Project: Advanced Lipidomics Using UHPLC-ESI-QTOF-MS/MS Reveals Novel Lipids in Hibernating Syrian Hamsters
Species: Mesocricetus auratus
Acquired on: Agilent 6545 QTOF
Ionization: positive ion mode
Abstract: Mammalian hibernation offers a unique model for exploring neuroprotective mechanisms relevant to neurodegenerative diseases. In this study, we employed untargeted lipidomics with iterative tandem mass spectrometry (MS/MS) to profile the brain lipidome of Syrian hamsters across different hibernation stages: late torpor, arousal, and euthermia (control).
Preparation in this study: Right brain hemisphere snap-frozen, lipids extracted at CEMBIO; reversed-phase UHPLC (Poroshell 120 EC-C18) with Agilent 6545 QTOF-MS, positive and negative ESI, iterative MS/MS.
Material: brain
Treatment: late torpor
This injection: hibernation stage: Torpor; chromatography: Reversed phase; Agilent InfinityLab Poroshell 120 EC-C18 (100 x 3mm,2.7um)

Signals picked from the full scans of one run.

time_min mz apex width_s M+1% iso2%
3.18 628.499 1.9e3 44 38 -
3.18 702.535 1.0e3 119 - -
3.18 536.372 8.6e2 5 - -
3.20 322.272 8.7e2 4 - -
3.22 508.277 3.3e3 5 30 -
3.22 435.284 2.3e3 4 - -
3.22 360.362 1.5e3 127 - -
3.22 696.224 7.3e2 4 - -
3.23 590.280 1.1e3 5 - -
3.23 416.346 5.7e2 4 - -
3.25 584.473 2.4e3 133 - -
3.25 658.510 1.5e3 293 - -
3.28 412.389 3.5e3 8 - -
3.28 395.305 2.5e3 7 22 14
3.28 443.305 1.9e3 7 - -
3.28 409.230 1.9e3 5 - -
3.28 457.321 1.8e3 7 27 -
3.28 423.338 1.8e3 7 - -
3.28 429.290 1.7e3 8 - -
3.28 388.317 1.4e3 138 - -
3.28 546.353 1.2e3 4 - -
3.28 495.379 8.3e2 6 - -
3.28 361.223 7.6e2 72 - -
3.28 354.337 6.7e2 6 - -
3.28 485.217 6.0e2 5 - -
3.28 318.279 5.6e2 35 - -
3.30 385.379 1.8e3 30 - -
3.30 327.226 7.7e2 7 - -
3.30 607.253 6.4e2 6 - -
3.32 427.304 1.2e3 7 - -
3.32 377.241 9.1e2 4 - -
3.32 422.349 8.1e2 8 - -
3.32 387.313 7.7e2 4 - -
3.32 357.147 7.0e2 110 - -
3.32 410.325 6.2e2 11 - -
3.33 540.447 3.1e3 128 - -
3.33 497.424 1.4e3 86 31 -
3.33 214.253 1.1e3 18 - -
3.33 459.245 8.3e2 4 - -
3.33 413.391 8.3e2 8 - -
3.33 350.305 6.9e2 6 - -
3.33 542.429 6.6e2 5 - -
3.35 380.337 2.1e3 295 - -
3.35 285.335 1.0e3 190 - -
3.35 745.219 8.0e2 7 - -
3.35 371.162 7.9e2 92 - -
3.35 484.383 6.4e2 32 - -
3.37 348.287 2.5e3 6 26 -
3.37 504.306 1.6e3 5 - -
3.37 397.353 7.7e2 5 - -
3.38 608.387 1.0e3 16 30 -
3.38 485.441 5.7e2 47 - -
3.40 454.389 3.1e3 5 - -
3.40 550.387 2.5e3 5 39 -
3.40 427.389 1.1e3 21 - -
3.42 477.146 2.3e3 5 - -
3.42 727.600 2.2e3 4 - -
3.42 535.200 1.4e3 4 - -
3.42 253.216 6.6e2 13 - -
3.43 434.374 3.8e3 4 42 -
3.43 327.290 2.8e3 5 27 -
3.43 376.321 2.2e3 5 - -
3.43 377.329 1.8e3 76 - -
3.43 566.346 9.1e2 5 - -
3.43 427.282 7.5e2 5 - -
3.43 386.344 6.7e2 9 - -
3.45 286.274 2.9e3 5 - -
3.45 344.314 7.2e2 18 - -
3.45 401.303 5.9e2 4 - -
3.47 394.352 3.9e3 186 - -
3.47 256.264 3.6e3 5 - -
3.47 582.424 3.0e3 6 25 -
3.47 628.356 1.9e3 5 29 -
3.47 532.341 7.1e2 5 - -
3.48 508.340 4.6e3 5 32 -
3.50 350.326 1.5e3 120 33 -
3.50 452.314 9.3e2 5 - -
3.50 282.279 8.3e2 12 - -
3.50 392.350 5.8e2 23 - -
3.53 559.428 6.9e2 30 - -
3.55 348.311 5.2e3 4 26 -
3.55 691.529 4.9e3 4 46 -
3.55 749.476 3.3e3 5 49 -
3.55 726.603 2.6e3 5 - -
3.55 409.320 2.4e3 6 - -
3.55 429.252 2.0e3 6 - -
3.55 435.266 2.0e3 57 - -
3.55 608.290 1.7e3 5 - -
3.55 540.379 1.5e3 4 - -
3.55 714.235 1.5e3 5 - -
3.55 464.315 1.4e3 6 - -
3.55 239.237 1.4e3 4 - -
3.55 690.532 1.2e3 4 - -
3.55 511.256 8.9e2 5 - -
3.55 713.511 7.2e2 4 - -
3.55 501.382 6.7e2 190 - -
3.57 395.306 2.3e3 6 24 -
3.57 423.337 1.7e3 6 - -
3.57 437.353 1.0e3 8 - -
3.57 572.370 9.9e2 6 - -
